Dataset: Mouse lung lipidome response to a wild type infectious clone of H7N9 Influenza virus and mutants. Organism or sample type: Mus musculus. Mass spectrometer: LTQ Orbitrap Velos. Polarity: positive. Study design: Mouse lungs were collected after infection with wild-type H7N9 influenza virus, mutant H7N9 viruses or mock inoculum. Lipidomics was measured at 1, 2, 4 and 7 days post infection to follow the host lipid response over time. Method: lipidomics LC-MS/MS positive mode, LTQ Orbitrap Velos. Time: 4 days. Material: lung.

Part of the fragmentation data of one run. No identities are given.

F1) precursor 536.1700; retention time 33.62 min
ms2 = [(100.1124,0.01),(147.0658,0.03),(149.0450,0.46),(167.0555,0.11),(221.0846,0.12),(223.0635,0.10),(225.0428,0.04),(239.0947,0.05),(281.0515,0.72),(297.0823,0.03),(299.0621,1.00),(326.9649,0.04),(341.0185,0.11),(344.9767,0.16),(355.0696,0.02),(359.0285,0.15),(415.0371,0.54),(503.1074,0.07)]

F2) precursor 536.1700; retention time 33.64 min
ms2 = [(281.0657,0.24),(299.1328,0.01),(491.2382,0.02),(503.1507,0.35),(517.5636,0.02),(519.1641,1.00)]

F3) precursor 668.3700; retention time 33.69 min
ms2 = [(272.2095,0.03),(279.1144,0.04),(280.1183,0.04),(281.1191,0.02),(335.1757,0.03),(336.1810,0.04),(337.1830,0.03),(434.1573,0.03),(435.1575,0.03),(454.1258,0.03),(455.1278,0.04),(509.1854,0.02),(510.1883,0.17),(511.1915,0.27),(566.2527,0.04),(567.2527,0.10),(622.3133,0.12),(623.3166,1.00)]

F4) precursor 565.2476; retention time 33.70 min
ms2 = [(159.0552,0.01),(215.1124,0.04),(241.1762,0.04),(243.1863,0.01),(271.2145,0.11),(279.1354,0.06),(335.1960,0.18),(377.1143,0.01),(453.1725,0.07),(509.2122,1.00),(509.9150,0.05)]

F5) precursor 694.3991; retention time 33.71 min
ms2 = [(184.0169,0.15),(509.5287,0.07),(546.5234,0.07),(549.6129,0.03),(550.5358,0.08),(551.5831,0.19),(579.5739,0.05),(613.3150,0.04),(620.3282,0.03),(621.4319,1.00),(622.4283,0.12),(631.5380,0.06),(633.4960,0.03),(649.0630,0.03),(649.6921,0.05),(675.5933,0.06),(676.4704,0.14),(677.5608,0.06)]

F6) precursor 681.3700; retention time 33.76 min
ms2 = [(341.2797,0.09),(496.5176,0.14),(539.4843,0.12),(607.2767,0.12),(617.5640,0.13),(618.5812,0.10),(620.6281,0.19),(621.4667,0.77),(622.3882,1.00),(625.3777,0.26),(626.9565,0.11),(635.7088,0.21),(636.6812,0.14),(637.3949,0.11),(639.2122,0.09),(646.3816,0.08),(663.4975,0.46),(664.3541,0.17)]

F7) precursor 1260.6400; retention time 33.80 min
ms2 = [(640.9506,0.05),(763.6547,0.02),(774.5409,0.03),(845.6082,0.07),(883.6344,0.02),(908.5630,0.05),(950.7426,1.00),(972.6440,0.03),(974.2180,0.03),(995.8953,0.02),(1071.8710,0.13),(1093.7122,0.04),(1144.6465,0.05),(1173.6283,0.06),(1200.6333,0.04),(1202.9756,0.04),(1228.9006,0.03),(1242.7395,0.11)]

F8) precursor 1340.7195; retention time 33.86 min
ms2 = [(495.5297,0.04),(517.4227,0.03),(719.4172,0.84),(720.3541,1.00),(875.5520,0.06),(907.4484,0.02),(1033.9175,0.05),(1057.3743,0.04),(1093.5416,0.12),(1152.4921,0.05),(1200.6099,0.04),(1205.2601,0.05),(1222.7444,0.03),(1225.2041,0.13),(1304.6633,0.04),(1322.5721,0.20),(1324.8821,0.10)]

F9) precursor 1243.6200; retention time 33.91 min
ms2 = [(454.1122,0.06),(607.0048,0.04),(621.3904,0.43),(622.2869,1.00),(623.3300,0.57),(623.9525,0.04),(643.2762,0.03),(675.6041,0.07),(1038.2594,0.03),(1105.8893,0.04),(1125.5724,0.03),(1131.4716,0.04),(1148.6593,0.09),(1158.3230,0.03),(1167.6140,0.04),(1180.9106,0.07),(1188.3492,0.05),(1209.8301,0.04)]

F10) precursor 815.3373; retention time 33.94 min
ms2 = [(116.9681,0.10),(124.9998,0.03),(184.0733,1.00),(185.0772,0.04),(195.0359,0.26),(196.0399,0.05),(337.2736,0.02),(453.1014,0.02),(509.1695,0.03),(797.8173,0.01)]

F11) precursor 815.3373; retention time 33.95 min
ms2 = [(184.0095,0.27),(194.9815,1.00),(195.9909,0.24),(337.2498,0.14),(461.2593,0.02),(621.5852,0.08),(629.5621,0.05),(630.5941,0.27),(631.6100,0.56),(632.4324,0.03),(643.4891,0.05),(657.7404,0.03),(674.6207,0.05),(675.6624,0.11),(717.7202,0.03),(780.5623,0.04),(797.7101,0.17),(798.6400,0.39)]

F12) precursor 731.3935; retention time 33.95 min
ms2 = [(125.0285,0.04),(184.0733,1.00),(185.0757,0.06),(194.1066,0.03),(276.2669,0.04),(445.9905,0.04),(469.2730,0.04),(481.2799,0.15),(487.1124,0.04),(509.1650,0.10),(647.7808,0.04),(697.6991,0.05)]

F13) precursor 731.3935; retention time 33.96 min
ms2 = [(183.9584,0.79),(185.0458,0.09),(338.2641,0.12),(465.0817,0.12),(481.2827,1.00),(567.5689,0.09),(590.0027,0.09),(590.6489,0.21),(621.4041,0.12),(622.4036,0.10),(633.5282,0.29),(646.3400,0.10),(670.8828,0.08),(675.5154,0.15),(686.2526,0.17),(696.6592,0.12),(712.9686,0.13),(713.6348,0.32)]

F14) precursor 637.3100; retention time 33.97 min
ms2 = [(337.0234,0.02),(393.0868,0.08),(469.1179,0.03),(525.1801,0.28),(581.2430,1.00),(637.3055,0.33)]

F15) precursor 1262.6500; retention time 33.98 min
ms2 = [(504.4939,0.08),(791.1127,0.05),(842.4670,0.10),(951.8682,1.00),(952.4873,0.11),(1202.4988,0.13),(1229.8567,0.11),(1245.1644,0.08),(1246.0068,0.04)]

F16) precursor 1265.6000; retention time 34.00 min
ms2 = [(643.3412,0.56),(644.3375,1.00),(645.3259,0.54),(646.0985,0.02)]

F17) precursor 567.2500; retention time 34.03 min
ms2 = [(215.1430,0.16),(216.1465,0.18),(223.0520,0.25),(224.0553,0.27),(225.0577,0.12),(271.2061,0.18),(272.2091,0.23),(273.2125,0.22),(279.1148,0.20),(280.1182,0.23),(281.1209,0.17),(378.0947,0.16),(379.0964,0.14),(454.1271,0.15),(455.1288,0.33),(510.1884,0.17),(511.1919,0.62),(567.2546,1.00)]

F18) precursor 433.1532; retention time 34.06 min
ms2 = [(147.0106,0.01),(159.0473,0.02),(187.1118,0.01),(215.0677,0.07),(222.9978,0.07),(227.0007,0.01),(244.9638,0.10),(271.1621,0.01),(279.0742,0.20),(320.9859,0.29),(322.9135,0.03),(335.1753,0.03),(377.0541,1.00),(377.7283,0.05),(415.3627,0.01)]

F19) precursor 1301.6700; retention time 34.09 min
ms2 = [(587.8731,0.21),(665.2184,0.21),(680.5692,0.19),(681.4584,0.40),(727.3038,0.20),(749.7913,0.54),(903.5627,0.26),(912.4823,0.21),(963.3307,0.22),(1018.5651,0.22),(1184.7465,0.51),(1221.9095,0.20),(1241.8929,0.93),(1245.7562,0.30),(1263.9144,0.29),(1272.6725,0.17),(1283.5627,1.00),(1284.2578,0.28)]

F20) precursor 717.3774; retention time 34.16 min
ms2 = [(184.0697,0.15),(527.5164,0.10),(575.4556,0.08),(576.6671,0.12),(587.3053,0.10),(616.4510,0.14),(619.5591,1.00),(622.2499,0.10),(654.5464,0.11),(657.5270,0.19),(658.6501,0.16),(659.3684,0.24),(660.6345,0.13),(661.4918,0.16),(672.4777,0.16),(680.8165,0.08),(699.2783,0.44),(700.3955,0.17)]

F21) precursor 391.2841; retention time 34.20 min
ms2 = [(113.0633,0.35),(149.0018,0.92),(166.9974,0.18),(233.1500,0.01),(259.3057,0.01),(261.0508,0.24),(275.2972,0.01),(279.1619,1.00),(328.2633,0.01),(331.2047,0.01),(335.1444,0.02),(346.2008,0.01),(373.3638,0.07)]

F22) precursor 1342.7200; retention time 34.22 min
ms2 = [(471.2025,0.34),(710.3414,0.19),(719.2184,0.35),(721.4622,0.26),(722.4788,1.00),(836.7567,0.16),(859.6628,0.19),(909.4905,0.17),(1030.2853,0.21),(1088.6302,0.20),(1183.8678,0.16),(1196.4894,0.31),(1218.9045,0.19),(1239.6335,0.19),(1258.2145,0.24),(1282.3790,0.53),(1324.4980,0.29),(1325.1917,0.18)]

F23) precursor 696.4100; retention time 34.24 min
ms2 = [(511.4373,0.78),(514.9916,0.12),(597.6112,0.10),(598.5464,0.27),(615.4883,0.10),(621.4079,0.70),(622.4543,0.28),(623.4289,0.42),(633.6864,0.31),(637.5087,0.13),(638.5761,0.17),(640.2193,0.18),(651.3694,0.18),(654.3522,0.18),(661.4299,0.09),(672.3865,0.11),(678.4729,1.00),(679.5770,0.31)]

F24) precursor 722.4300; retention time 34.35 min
ms2 = [(184.0730,0.18),(478.5074,0.08),(496.4563,0.17),(537.4951,0.08),(579.6064,0.19),(598.4994,0.06),(607.5858,0.11),(617.5321,0.07),(621.3076,0.18),(622.3126,0.30),(623.3289,1.00),(624.3499,0.17),(659.6550,0.09),(662.4066,0.08),(664.4570,0.09),(677.5175,0.08),(704.5786,0.61),(705.4867,0.24)]

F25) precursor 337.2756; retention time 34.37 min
ms2 = [(81.0893,0.23),(109.0445,0.17),(121.1069,0.13),(123.1531,0.18),(135.0740,0.23),(149.0941,0.14),(175.1860,0.21),(179.2145,0.09),(189.1341,0.10),(245.1871,0.26),(263.2988,0.52),(277.1451,0.21),(279.1122,0.30),(292.3556,0.13),(295.2419,0.15),(301.2136,0.25),(319.1847,1.00),(320.1877,0.19)]

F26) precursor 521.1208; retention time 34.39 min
ms2 = [(206.9963,0.09),(223.0023,0.49),(237.1338,0.04),(281.0208,1.00),(282.1231,0.03),(282.9578,0.04),(297.0463,0.31),(298.9384,0.37),(433.2982,0.06),(434.1678,0.04),(461.4533,0.03),(475.3486,0.10),(476.2512,0.12),(489.1189,0.04),(502.5128,0.14),(503.2051,0.52),(504.2538,0.03),(505.1842,0.05)]

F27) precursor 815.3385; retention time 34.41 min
ms2 = [(104.1072,0.02),(116.9682,0.17),(125.0000,0.02),(184.0733,1.00),(185.0770,0.05),(195.0360,0.41),(206.8470,0.01),(207.9983,0.03),(272.9382,0.01),(461.2083,0.02),(509.1699,0.02),(517.2612,0.01),(608.1482,0.01),(613.8730,0.01),(629.5439,0.01),(630.5550,0.04),(637.3561,0.01),(649.3668,0.01)]

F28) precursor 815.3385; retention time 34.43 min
ms2 = [(184.0000,0.15),(194.9860,0.76),(461.2822,0.02),(594.4376,0.09),(595.4819,0.03),(628.6339,0.03),(629.6545,0.20),(630.6119,1.00),(631.6511,0.03),(643.6412,0.02),(656.6014,0.03),(674.6110,0.03),(716.6654,0.02),(717.7955,0.02),(754.5740,0.02),(755.7224,0.02),(796.6464,0.08),(797.6091,0.11)]

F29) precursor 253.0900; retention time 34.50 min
ms2 = [(123.0988,0.09),(133.1080,0.05),(141.1084,0.04),(147.0993,0.03),(168.9511,0.05),(175.0488,0.03),(177.0028,0.03),(189.1443,0.06),(193.0080,0.10),(194.9606,0.48),(197.1018,0.07),(207.2228,0.20),(210.9443,0.63),(211.9646,0.04),(217.1814,0.18),(225.2088,0.08),(235.1250,1.00),(236.1034,0.10)]

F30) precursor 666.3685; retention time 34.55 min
ms2 = [(159.0804,0.01),(213.1637,0.01),(215.1432,0.03),(223.0520,0.04),(243.1753,0.01),(271.2061,0.07),(279.1150,0.09),(335.1775,0.10),(433.1544,0.06),(453.1232,0.09),(509.1855,0.40),(565.2487,0.12),(621.3112,1.00)]

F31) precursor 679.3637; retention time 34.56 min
ms2 = [(184.0713,0.39),(185.0627,0.20),(357.1741,0.12),(381.2885,0.15),(437.3116,0.11),(466.4519,0.11),(515.1035,0.14),(547.5478,0.14),(603.5820,0.14),(606.4512,0.16),(616.4500,0.29),(618.4861,0.21),(619.5365,0.30),(621.5734,0.21),(622.5225,0.15),(643.7212,0.25),(661.4818,1.00),(662.5939,0.52)]

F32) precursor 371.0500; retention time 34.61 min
ms2 = [(111.0483,0.03),(128.9705,0.14),(146.9627,0.16),(194.9724,0.20),(237.0959,0.04),(241.0417,0.14),(259.1219,0.46),(294.9575,0.08),(310.9868,0.08),(314.1540,0.03),(325.2334,0.07),(326.2511,0.03),(328.3145,0.04),(328.9864,1.00),(352.2094,0.04),(353.1247,0.26),(354.1804,0.03),(355.0500,0.38)]

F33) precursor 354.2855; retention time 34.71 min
ms2 = [(103.0742,1.00),(118.9794,0.01),(163.0552,0.01),(175.0643,0.70),(175.8236,0.01),(266.9377,0.10),(296.3126,0.01),(309.1614,0.04),(336.3068,0.09),(337.1896,0.35)]

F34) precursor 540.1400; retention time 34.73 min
ms2 = [(283.2210,0.05),(435.2874,0.06),(442.5419,0.04),(452.4284,0.04),(459.4853,0.09),(476.4180,0.04),(477.3873,0.36),(478.3793,0.06),(479.3355,0.04),(482.4814,0.04),(495.4859,0.29),(496.1861,0.05),(497.1906,0.04),(507.1374,0.24),(521.5140,0.17),(522.4281,0.35),(523.2603,1.00),(531.6037,0.07)]

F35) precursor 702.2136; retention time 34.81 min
ms2 = [(206.9797,0.04),(223.0530,0.24),(266.9159,0.04),(281.1527,0.12),(297.1200,0.18),(314.9423,0.08),(355.0438,0.34),(371.0970,0.60),(429.1117,0.67),(445.1235,1.00),(463.2576,0.07),(519.1120,0.13),(644.5045,0.03),(651.1376,0.11),(666.1400,0.08),(667.2063,0.95),(684.3082,0.12),(685.4373,0.12)]

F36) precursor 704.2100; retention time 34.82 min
ms2 = [(184.0452,0.13),(207.0471,0.11),(223.1226,0.18),(224.0833,0.08),(225.0778,0.10),(299.1184,0.09),(357.1950,0.10),(371.2141,0.14),(372.2036,0.16),(373.1892,0.28),(429.1312,0.15),(430.1582,0.21),(431.0961,0.34),(445.1142,0.33),(446.2007,0.23),(447.1185,0.60),(669.1902,1.00),(686.7641,0.22)]

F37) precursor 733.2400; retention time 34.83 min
ms2 = [(184.0174,0.77),(223.0893,0.18),(356.0410,0.26),(357.0409,0.31),(358.0483,0.24),(371.0622,0.28),(372.0959,0.54),(373.0917,0.49),(374.0669,0.45),(429.1307,0.22),(430.0758,0.53),(431.0833,0.78),(432.0668,0.94),(445.0754,0.25),(446.1115,0.58),(447.0907,0.80),(448.1037,0.93),(670.1652,1.00)]

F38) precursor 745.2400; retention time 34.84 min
ms2 = [(184.1216,0.49),(359.2953,0.17),(499.4586,0.17),(502.2039,0.17),(545.4677,0.20),(579.9258,0.37),(603.5349,0.18),(604.8279,0.30),(621.6146,0.25),(627.4446,0.30),(629.5122,0.16),(646.6172,0.30),(669.5563,0.22),(685.3999,0.26),(699.6035,0.21),(701.5560,0.19),(715.1393,0.17),(727.6029,1.00)]

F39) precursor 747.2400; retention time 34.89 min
ms2 = [(184.0135,1.00),(185.0847,0.07),(490.2723,0.03),(491.3519,0.02),(505.9979,0.03),(547.4603,0.04),(604.4883,0.02),(606.3462,0.05),(627.7042,0.02),(649.6132,0.09),(673.4546,0.04),(687.7609,0.06),(689.5365,0.03),(703.5948,0.03),(704.6184,0.05),(728.7557,0.06),(729.6112,0.14),(730.7850,0.05)]

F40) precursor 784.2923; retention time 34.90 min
ms2 = [(91.0545,0.02),(93.0700,0.04),(95.0857,0.04),(98.9844,0.05),(100.1123,0.38),(105.0698,0.04),(119.0854,0.03),(120.9664,0.03),(121.1009,0.03),(131.0858,0.03),(133.1012,0.03),(146.9823,0.03),(155.0107,0.11),(184.0733,1.00),(185.0770,0.06),(207.9979,0.16),(211.0364,0.05),(577.5186,0.04)]

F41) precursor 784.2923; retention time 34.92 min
ms2 = [(184.0590,0.50),(269.3150,0.11),(364.3911,0.29),(421.3671,0.42),(429.1794,0.11),(445.3052,0.11),(473.2609,0.20),(577.6267,0.14),(598.9412,0.18),(599.6282,1.00),(642.7379,0.18),(643.6118,0.50),(667.2406,0.22),(697.6909,0.13),(724.4930,0.32),(725.4674,0.13),(748.5651,0.16),(766.6771,0.60)]

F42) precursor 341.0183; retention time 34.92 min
ms2 = [(91.0575,0.03),(95.0857,0.02),(97.1014,0.01),(109.1016,0.01),(305.3119,0.01),(324.9873,0.94),(341.0184,1.00)]

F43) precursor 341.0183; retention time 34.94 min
ms2 = [(209.1599,0.04),(227.1992,0.04),(256.1838,0.05),(267.2158,0.04),(270.3140,0.04),(281.1915,0.10),(283.0766,0.05),(284.1164,0.03),(285.2600,0.06),(295.3094,0.05),(298.3420,0.04),(299.2862,0.05),(305.3041,0.40),(322.3184,0.13),(323.3123,1.00),(324.3583,0.11),(325.0718,0.68),(326.0184,0.15)]

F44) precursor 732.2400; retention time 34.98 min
ms2 = [(184.0974,0.12),(223.0438,0.14),(281.0694,0.13),(297.0394,0.15),(355.0732,0.31),(356.0268,0.18),(357.1474,0.42),(371.0771,0.41),(372.0827,0.32),(373.0746,0.59),(429.1088,0.44),(430.1219,0.33),(431.0858,0.84),(445.0957,0.52),(446.1255,0.43),(447.0897,1.00),(653.1425,0.10),(669.2125,0.78)]

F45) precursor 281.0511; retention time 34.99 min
ms2 = [(105.0350,0.03),(111.1071,0.03),(123.1402,0.05),(163.1737,0.05),(165.1395,0.06),(179.1722,0.04),(181.1453,0.04),(193.0543,0.03),(205.2041,0.06),(207.0833,0.06),(221.1272,0.99),(222.0332,0.09),(235.2211,0.08),(238.8095,0.09),(245.2092,0.16),(253.0948,0.05),(263.1668,1.00),(264.1840,0.03)]

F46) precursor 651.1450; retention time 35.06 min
ms2 = [(183.9630,0.19),(341.3159,0.72),(355.1305,0.30),(365.3671,0.17),(381.2822,0.24),(429.1735,0.27),(445.2726,1.00),(489.1207,0.25),(521.4539,0.19),(577.4310,0.23),(591.3910,0.26),(593.5408,0.33),(595.2247,0.59),(605.5143,0.36),(621.1121,0.17),(630.7664,0.21),(632.5146,0.26),(633.4386,0.86)]

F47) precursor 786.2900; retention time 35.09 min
ms2 = [(184.0937,0.32),(364.2090,0.07),(505.3620,0.11),(529.3268,0.07),(578.9292,0.08),(601.6027,1.00),(644.6351,0.12),(645.5938,0.26),(668.7274,0.11),(688.6865,0.10),(727.5602,0.11),(728.2423,0.07),(743.6185,0.09),(748.6117,0.07),(749.6798,0.09),(756.2083,0.08),(767.8110,0.12),(768.8177,0.37)]

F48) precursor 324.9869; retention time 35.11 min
ms2 = [(95.1251,0.04),(123.0204,0.05),(151.1317,0.04),(169.0485,0.05),(205.1234,0.06),(211.2456,0.04),(237.1396,0.04),(265.1429,0.10),(266.9549,0.13),(269.1625,0.04),(279.2109,0.15),(280.9037,0.16),(282.1641,0.08),(283.1610,0.07),(289.2306,0.15),(306.2897,0.24),(307.2260,1.00),(308.2834,0.08)]

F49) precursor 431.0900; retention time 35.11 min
ms2 = [(98.9844,0.51),(149.0450,0.35),(150.0440,0.05),(151.0416,0.12),(167.0558,0.07),(208.9531,0.10),(210.9507,0.05),(225.0433,0.03),(227.0384,0.03),(326.9844,0.07),(341.0178,0.10),(342.0190,0.09),(343.0160,0.59),(344.9962,0.04),(359.0285,0.21),(360.0294,0.17),(361.0264,1.00),(431.0879,0.07)]

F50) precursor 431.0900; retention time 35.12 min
ms2 = [(208.9369,0.02),(237.0999,0.02),(311.2904,0.01),(318.9326,0.07),(320.9120,0.12),(341.0230,0.20),(342.0071,0.15),(342.9699,1.00),(343.6950,0.07),(360.9772,0.03),(413.2368,0.01),(414.8030,0.02)]

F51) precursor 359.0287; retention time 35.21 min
ms2 = [(268.9995,0.11),(279.3341,0.11),(287.0072,0.71),(288.0067,0.32),(289.0045,1.00),(336.9719,0.10)]

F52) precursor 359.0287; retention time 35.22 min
ms2 = [(183.0502,0.12),(205.1534,0.11),(246.9769,0.15),(263.1599,0.10),(267.2949,0.32),(268.9802,0.28),(270.0822,0.27),(271.0878,0.70),(285.1551,0.11),(296.1193,0.17),(299.1794,0.32),(301.0825,0.14),(314.2648,0.60),(315.1967,0.26),(317.1557,0.21),(341.2073,1.00),(342.2217,0.48),(343.1502,0.16)]

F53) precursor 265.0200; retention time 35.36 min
ms2 = [(137.1305,0.05),(149.0621,0.08),(155.0746,0.05),(159.1248,0.06),(165.1047,0.05),(169.0642,0.07),(177.1569,0.06),(181.0503,0.08),(189.1947,0.05),(191.1617,0.04),(205.1383,0.13),(207.1473,0.06),(209.1460,0.06),(211.2039,0.04),(219.1684,0.10),(223.1965,0.12),(237.1678,0.05),(247.1733,1.00)]

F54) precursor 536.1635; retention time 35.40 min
ms2 = [(147.0658,0.03),(149.0450,0.57),(167.0557,0.12),(221.0845,0.12),(223.0637,0.11),(225.0433,0.03),(239.0951,0.06),(281.0516,0.75),(297.0840,0.01),(299.0622,1.00),(326.9666,0.05),(341.0186,0.10),(344.9767,0.22),(355.0703,0.02),(359.0293,0.16),(415.0371,0.47),(503.1072,0.02)]

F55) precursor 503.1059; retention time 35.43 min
ms2 = [(147.0651,0.07),(149.0450,1.00),(167.0552,0.19),(221.0839,0.19),(227.7524,0.04),(239.0955,0.09),(242.7704,0.04),(281.0513,0.53),(299.0621,0.69),(326.9658,0.15),(330.0657,0.04),(341.0212,0.11),(344.9762,0.38),(359.0299,0.16),(368.3699,0.04),(415.0359,0.37),(419.0015,0.04),(481.0052,0.04)]

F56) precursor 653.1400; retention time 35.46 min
ms2 = [(281.0458,0.19),(341.3846,0.22),(342.3929,0.10),(355.1254,0.32),(367.3201,0.09),(369.2404,0.14),(415.1260,0.30),(447.3115,0.39),(468.3906,0.27),(541.3185,0.10),(571.6376,0.11),(589.5757,0.15),(593.6194,0.12),(594.5674,0.11),(597.3004,1.00),(635.1498,0.86),(636.4746,0.45),(637.2338,0.73)]

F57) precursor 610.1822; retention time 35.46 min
ms2 = [(149.0450,0.17),(167.0553,0.04),(184.0728,0.02),(221.0845,0.29),(225.0431,0.03),(239.0947,0.14),(266.9994,0.04),(268.9781,0.02),(281.0512,0.15),(285.0099,0.31),(299.0621,0.19),(344.9757,0.05),(355.0701,1.00),(373.0788,0.02),(400.9850,0.12),(415.0371,0.08),(418.9956,0.07),(489.0583,0.02)]

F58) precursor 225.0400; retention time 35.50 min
ms2 = [(83.0525,0.02),(97.0745,0.01),(109.1096,0.02),(111.0155,0.03),(113.1246,0.02),(123.0753,0.02),(133.1309,0.02),(137.0206,0.04),(141.0565,0.01),(151.0953,0.03),(165.1502,0.06),(179.1831,0.06),(183.0907,0.14),(189.1785,0.06),(197.2367,0.03),(207.0800,0.51),(208.9639,1.00),(210.9806,0.04)]

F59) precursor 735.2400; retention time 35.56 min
ms2 = [(183.9651,1.00),(184.9349,0.15),(282.9814,0.07),(357.0368,0.16),(372.1072,0.09),(373.1082,0.13),(374.1077,0.16),(431.1943,0.14),(432.0760,0.34),(433.0742,0.28),(434.1186,0.15),(447.0864,0.19),(448.0975,0.27),(449.0495,0.27),(450.2083,0.21),(671.3197,0.07),(672.1266,0.30),(717.5698,0.09)]

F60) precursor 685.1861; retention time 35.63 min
ms2 = [(149.0450,0.48),(221.0844,0.41),(222.0851,0.18),(225.0430,0.40),(226.0428,0.15),(239.0942,0.17),(281.0515,0.13),(285.0098,0.23),(286.0099,0.13),(299.0609,0.22),(341.0177,0.62),(342.0186,0.63),(355.0699,0.45),(356.0707,0.56),(359.0287,1.00),(360.0297,0.89),(429.0872,0.15),(430.0894,0.32)]

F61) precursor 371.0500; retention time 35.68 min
ms2 = [(116.9682,0.15),(118.9837,0.02),(159.0149,0.03),(161.0307,0.02),(192.8976,0.02),(195.0361,1.00),(252.9546,0.02),(268.9500,0.08),(285.0098,0.05),(295.0019,0.02),(310.9973,0.10),(329.0077,0.10),(353.0443,0.04),(355.0703,0.05),(371.0550,0.06)]

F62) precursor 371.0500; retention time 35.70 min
ms2 = [(111.0318,0.01),(129.0124,0.08),(147.1327,0.07),(195.0728,0.09),(203.1029,0.01),(241.1523,0.08),(259.1649,0.26),(268.7090,0.02),(287.0413,0.01),(295.0099,0.04),(311.0526,0.05),(325.3419,0.01),(329.0038,0.36),(329.7665,0.02),(352.3893,0.02),(353.2573,0.10),(355.1126,1.00)]

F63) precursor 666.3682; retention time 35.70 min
ms2 = [(184.0734,0.01),(213.1631,0.01),(215.1435,0.03),(223.0519,0.04),(241.1943,0.01),(243.1746,0.01),(271.2057,0.07),(279.1144,0.09),(335.1770,0.10),(377.0927,0.01),(433.1541,0.07),(453.1230,0.08),(509.1848,0.40),(565.2473,0.12),(621.3102,1.00)]

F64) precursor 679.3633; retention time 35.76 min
ms2 = [(184.0994,0.29),(185.0821,0.11),(329.1614,0.11),(531.4645,0.07),(538.4968,0.12),(573.6443,0.12),(581.4834,0.18),(585.4663,0.06),(605.4802,0.16),(619.5973,0.28),(623.4706,0.12),(625.5240,0.07),(633.7891,0.09),(635.0134,0.10),(644.7005,0.07),(660.7007,0.34),(661.5807,1.00),(662.6652,0.46)]

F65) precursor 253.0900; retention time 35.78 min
ms2 = [(97.1356,0.04),(153.1524,0.03),(161.0427,0.03),(169.1055,0.08),(175.1578,0.07),(177.0209,0.05),(179.0714,0.03),(193.0299,0.20),(195.0463,0.64),(195.7944,0.04),(197.1147,0.12),(211.0267,0.67),(211.8758,0.04),(217.1636,0.21),(225.2809,0.07),(235.1937,1.00),(235.9978,0.04),(244.1957,0.04)]

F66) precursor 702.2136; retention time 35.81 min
ms2 = [(206.9400,0.08),(223.0601,0.16),(281.0654,0.08),(297.0255,0.12),(341.0424,0.05),(355.0760,0.17),(371.0891,0.43),(429.0873,0.43),(430.2075,0.04),(445.1069,1.00),(463.0667,0.09),(519.3481,0.12),(604.5967,0.07),(651.0757,0.05),(667.0383,0.90),(667.7596,0.06),(684.4636,0.16),(685.6301,0.05)]

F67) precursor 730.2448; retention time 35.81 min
ms2 = [(206.9946,0.10),(223.0559,0.20),(267.0258,0.05),(281.0266,0.13),(297.0526,0.16),(315.0877,0.04),(340.9455,0.06),(355.0828,0.40),(371.1158,0.58),(429.1225,1.00),(429.7763,0.04),(445.1165,0.90),(445.8391,0.04),(519.1996,0.11),(589.5416,0.05),(651.1920,0.07),(666.4520,0.07),(667.1842,0.36)]

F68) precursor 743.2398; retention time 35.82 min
ms2 = [(369.1833,0.33),(370.2654,0.25),(485.2660,0.33),(571.4906,0.28),(599.5343,0.31),(600.4525,0.36),(601.5276,0.30),(645.6148,0.72),(661.4941,0.32),(669.3778,0.36),(681.6760,0.57),(683.5585,0.55),(685.4565,0.57),(698.5938,0.28),(708.7289,0.28),(713.4613,0.27),(724.7877,0.66),(725.6035,1.00)]

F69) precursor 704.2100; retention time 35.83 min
ms2 = [(184.0484,0.25),(223.2383,0.15),(224.1119,0.07),(282.1140,0.07),(299.1566,0.07),(357.1526,0.11),(371.1667,0.18),(372.1590,0.15),(373.0782,0.24),(429.2421,0.14),(430.1229,0.15),(431.1442,0.40),(446.3089,0.28),(447.1591,0.54),(521.1906,0.09),(653.4021,0.07),(669.1392,1.00),(686.8887,0.21)]

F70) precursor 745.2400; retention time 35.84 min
ms2 = [(184.0105,1.00),(349.2382,0.35),(397.3675,0.49),(415.1683,0.30),(478.3380,0.17),(479.4931,0.23),(546.2941,0.22),(612.6764,0.24),(644.4034,0.17),(671.4990,0.36),(682.4598,0.41),(685.5381,0.40),(686.6135,0.55),(687.4365,0.43),(699.5079,0.17),(709.7191,0.25),(726.8682,0.20),(727.5048,0.87)]

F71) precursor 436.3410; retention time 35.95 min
ms2 = [(98.9843,0.05),(100.1122,0.12),(149.0230,0.03),(212.1068,0.26),(324.2322,1.00)]

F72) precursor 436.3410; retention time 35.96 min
ms2 = [(322.9172,0.01),(324.1842,0.22),(325.1213,0.05),(376.3784,0.01),(390.0022,0.01),(391.2565,1.00),(418.3053,0.04),(419.2662,0.03)]

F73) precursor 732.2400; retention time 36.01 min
ms2 = [(183.9464,1.00),(223.0200,0.13),(281.0242,0.08),(299.0752,0.10),(355.0507,0.14),(356.0219,0.09),(357.0343,0.14),(371.0636,0.31),(372.0825,0.26),(373.0674,0.35),(429.0930,0.37),(430.0685,0.28),(431.1066,0.48),(445.2477,0.22),(446.0955,0.29),(447.1154,0.56),(669.1587,0.64),(714.5231,0.10)]

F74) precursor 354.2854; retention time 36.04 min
ms2 = [(103.0796,1.00),(119.0706,0.01),(175.0823,0.72),(175.8484,0.01),(266.9845,0.11),(309.2627,0.03),(319.3122,0.01),(336.3786,0.09),(337.2591,0.36)]
